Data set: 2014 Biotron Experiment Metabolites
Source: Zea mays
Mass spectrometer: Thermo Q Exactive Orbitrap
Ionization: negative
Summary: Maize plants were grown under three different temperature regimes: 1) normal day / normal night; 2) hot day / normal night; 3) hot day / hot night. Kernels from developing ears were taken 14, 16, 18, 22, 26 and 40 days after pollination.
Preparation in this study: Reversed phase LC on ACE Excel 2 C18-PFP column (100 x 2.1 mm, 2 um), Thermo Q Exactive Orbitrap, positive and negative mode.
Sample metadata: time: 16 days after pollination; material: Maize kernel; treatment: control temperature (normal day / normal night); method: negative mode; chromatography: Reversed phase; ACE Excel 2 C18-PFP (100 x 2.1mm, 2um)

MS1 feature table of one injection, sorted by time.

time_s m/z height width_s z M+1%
504 332.126 5.3e4 5 - -
504 334.910 4.0e4 21 - -
504 213.964 3.0e4 13 - -
505 514.892 3.6e4 13 - -
505 120.997 3.3e4 4 - -
506 180.923 4.8e4 39 - -
506 337.093 4.2e4 5 - -
506 244.949 3.1e4 139 - -
506 180.900 7.5e4 195 - -
506 179.035 6.9e4 6 - -
506 247.119 5.4e4 5 - -
506 207.931 5.0e4 126 - -
506 260.036 3.7e4 7 2 19
506 462.879 3.0e4 9 - -
506 520.911 3.0e4 10 - -
506 136.909 2.8e4 121 - -
506 208.916 2.7e4 44 - -
506 379.921 2.7e4 11 - -
506 456.861 2.7e4 10 - -
507 304.914 1.4e5 194 - -
507 232.915 9.9e4 236 - -
507 78.958 5.1e4 21 - -
507 189.077 3.9e4 6 - -
507 182.921 3.4e4 14 - -
507 338.125 3.0e4 5 - -
507 294.914 2.6e4 13 - -
507 291.181 2.6e4 7 - -
507 384.883 2.3e4 10 - -
508 383.063 8.9e4 6 1 25
508 154.928 6.5e4 118 - -
508 294.953 5.4e4 114 - -
508 171.066 5.4e4 10 - -
508 384.129 4.2e4 5 - -
508 148.949 2.5e4 14 - -
509 232.944 1.9e5 251 - -
509 159.066 8.5e4 8 - -
509 159.979 6.0e4 117 - -
509 186.939 2.4e4 13 - -
509 115.076 2.4e4 6 - -
509 520.146 3.5e4 11 - -
510 166.908 3.4e4 13 - -
510 720.194 3.2e4 16 - -
511 194.967 3.5e4 110 - -
511 222.918 2.8e4 15 - -
512 145.087 2.0e5 7 1 6
512 213.075 7.0e4 6 - -
512 217.108 2.8e4 6 - -
512 302.114 2.9e5 5 1 16
512 409.978 1.2e5 6 1 15
512 357.963 7.6e4 5 - -
512 370.100 6.4e4 5 - -
512 477.965 5.4e4 6 - -
512 483.983 5.2e4 6 - -
512 377.997 4.6e4 5 - -
512 461.999 4.5e4 6 - -
512 269.991 4.2e4 5 - -
512 425.949 3.9e4 6 - -
512 317.994 3.8e4 4 - -
512 185.082 3.8e4 13 - -
513 320.008 2.6e5 5 1 16
513 341.990 1.7e5 5 1 14
513 394.013 1.7e5 5 1 16
513 471.078 1.4e5 4 1 21
513 274.003 1.3e5 6 1 22
513 387.996 1.1e5 6 1 15
513 144.045 9.8e4 6 - -
513 415.996 9.7e4 6 1 19
513 315.998 9.7e4 5 - -
513 248.009 8.7e4 5 - -
513 289.976 8.6e4 6 - -
513 439.086 8.4e4 4 - -
513 403.090 7.5e4 4 - -
513 310.011 7.0e4 5 - -
513 539.068 4.9e4 3 1 14
513 187.098 4.2e4 13 - -
513 212.032 4.0e4 5 - -
513 297.983 3.4e4 3 - -
513 425.071 3.3e4 4 - -
513 250.007 3.3e4 4 - -
513 337.978 2.8e4 4 - -
514 209.081 1.4e5 5 1 5
514 719.195 8.2e4 24 - -
514 403.124 8.1e4 4 1 28
514 219.892 4.1e4 28 - -
514 245.139 4.0e4 5 - -
514 353.051 3.8e4 6 - -
514 455.983 3.8e4 5 - -
514 190.323 3.5e4 6 - -
514 277.068 3.4e4 6 - -
514 383.983 3.0e4 5 - -
515 78.958 4.8e4 33 - -
515 198.918 3.3e4 16 - -
515 545.952 2.5e4 5 - -
515 367.103 1.8e5 6 1 16
515 450.102 1.8e5 10 1 23
515 194.988 9.9e4 85 - -
515 435.089 4.1e4 6 - -
515 183.992 3.9e4 31 - -
515 534.138 3.0e4 5 - -
515 337.112 2.5e4 10 - -
516 612.157 1.4e5 5 1 32
516 498.160 5.3e4 5 1 26
516 619.095 3.1e4 7 - -
516 465.101 2.7e4 5 - -
517 397.112 1.2e5 6 1 20
517 680.141 4.1e4 4 - -
518 366.118 1.3e5 5 1 19
518 434.107 3.2e4 4 - -
518 182.896 2.8e4 66 - -
519 126.979 1.6e5 184 - -
520 195.063 2.5e5 6 1 9
520 263.050 9.3e4 6 - -
520 471.232 3.9e4 4 - -
520 365.146 3.8e4 4 - -
520 257.034 3.0e4 5 - -
520 336.109 1.4e5 11 - -
520 121.029 1.1e5 19 - -
520 231.932 8.5e4 275 - -
520 365.182 5.7e4 6 - -
520 372.086 4.3e4 10 - -
520 276.087 4.1e4 10 - -
520 216.066 3.8e4 11 - -
520 204.066 3.5e4 4 - -
520 331.038 3.5e4 5 - -
520 384.120 2.7e4 8 - -
521 196.894 3.1e4 42 - -
522 174.056 3.0e4 15 - -
522 220.966 2.6e4 60 - -
523 453.101 2.6e5 5 1 18
523 521.088 8.1e4 5 1 16
523 383.064 6.0e4 6 - -
523 589.077 2.4e4 4 - -
523 248.910 5.4e4 145 - -
523 302.898 2.7e4 53 - -
524 384.129 1.9e5 4 - -
524 338.125 1.4e5 5 1 19
524 452.117 5.6e4 4 - -
524 191.931 4.4e4 174 - -
524 374.101 3.4e4 5 - -
525 153.019 3.1e5 19 1 8
525 202.090 4.4e4 5 - -
526 92.007 2.1e5 70 - -
526 305.115 5.1e4 9 - -
526 280.082 3.0e4 4 - -
526 90.912 2.7e4 13 - -
526 113.017 5.0e4 27 - -
526 308.915 4.5e4 290 - -
526 91.026 2.8e4 23 - -
527 130.993 3.0e4 54 - -
527 432.114 2.9e4 4 - -
528 498.163 3.0e4 4 - -
529 361.224 6.7e4 7 - -
529 579.122 9.9e4 5 1 34
529 164.036 4.2e4 4 1 14
529 647.108 2.7e4 12 - -
529 399.166 2.6e4 4 - -
530 357.070 1.2e5 5 1 14
530 165.055 1.0e5 6 - -
530 166.924 8.6e4 226 - -
530 217.107 4.9e4 5 - -
530 261.134 4.8e4 5 - -
530 112.860 4.7e4 19 - -
530 379.052 3.4e4 5 - -
530 233.043 3.0e4 5 - -
531 176.960 7.5e4 220 - -
531 234.912 3.6e4 66 - -
531 384.883 3.1e4 37 - -
531 502.136 3.0e4 4 - -
531 168.989 2.6e4 38 - -
532 239.054 5.8e4 10 - -
532 212.979 3.6e4 113 - -
532 261.035 3.2e4 10 - -
532 508.874 2.3e4 35 - -
532 164.927 2.4e5 244 1 3
532 472.253 8.1e4 5 1 31
532 512.177 2.8e4 8 - -
532 278.104 2.5e4 4 - -
533 112.954 5.1e4 27 - -
533 175.097 4.4e4 27 - -
533 264.088 3.4e4 5 - -
534 390.900 2.5e4 14 - -
535 246.936 3.8e4 182 - -
535 188.933 6.8e4 234 - -
535 337.151 5.4e4 6 - -
535 209.067 2.5e4 44 - -
536 625.130 1.1e5 7 1 34
537 441.131 3.2e5 4 1 24
537 256.038 2.2e5 7 1 14
537 372.902 8.6e4 183 - -
537 188.036 5.9e4 7 - -
537 288.049 5.3e4 5 - -
537 311.935 4.2e4 237 - -
537 96.009 3.6e4 107 - -
538 334.055 1.3e5 7 1 15
538 178.949 1.3e5 246 - -
538 281.139 2.8e4 3 - -
538 378.919 3.0e5 255 - -
538 102.949 6.2e4 212 - -
538 157.087 5.4e4 16 - -
538 440.889 4.4e4 91 - -
